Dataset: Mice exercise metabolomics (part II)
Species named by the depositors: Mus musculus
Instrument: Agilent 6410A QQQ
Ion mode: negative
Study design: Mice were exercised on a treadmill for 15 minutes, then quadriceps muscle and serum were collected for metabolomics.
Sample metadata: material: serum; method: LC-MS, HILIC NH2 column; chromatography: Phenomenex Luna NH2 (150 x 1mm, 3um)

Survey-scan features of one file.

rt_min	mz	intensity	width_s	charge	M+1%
30.51	232.927	1.3e4	39	-	-
30.56	288.912	4.1e3	59	-	-
30.61	249.039	4.2e3	55	-	-
30.62	175.046	1.7e4	40	1	13
30.66	175.048	1.6e4	19	-	-
30.67	194.910	2.3e3	18	-	-
30.71	197.811	2.3e3	49	-	-
30.81	176.049	2.3e3	15	-	-
31.04	232.928	1.2e4	54	-	-
31.09	288.915	3.4e3	10	-	-
31.09	285.106	2.4e3	12	-	-
31.11	210.934	5.7e3	133	-	-
31.21	208.937	1.2e4	225	-	-
31.21	258.925	3.7e3	53	-	-
31.22	157.126	3.2e3	172	-	-
31.29	285.103	2.5e3	20	-	-
31.46	248.979	6.3e3	9	-	-
31.54	286.914	7.4e3	178	-	-
31.79	232.927	1.1e4	108	-	-
31.82	249.039	4.4e3	87	-	-
31.86	176.048	2.3e3	105	-	-
31.92	285.103	2.8e3	62	-	-
32.19	194.908	2.3e3	111	-	-
32.21	249.040	4.6e3	11	-	-
32.26	194.911	2.3e3	8	-	-
32.51	249.039	4.5e3	48	-	-
32.62	285.105	2.3e3	9	-	-
33.01	207.075	1.1e4	9	-	-
33.01	154.953	2.5e3	9	-	-
33.02	288.914	3.0e3	9	-	-
33.06	285.102	3.0e3	45	-	-
33.31	176.046	2.4e3	30	-	-
33.47	283.267	3.2e3	233	-	-
33.57	249.040	4.3e3	10	-	-
33.69	286.915	6.4e3	19	-	-
33.69	176.049	2.5e3	14	-	-
33.77	248.975	7.3e3	219	-	-
34.16	157.125	2.9e3	34	-	-
34.21	247.043	1.1e4	220	1	13
34.92	197.810	2.3e3	39	-	-
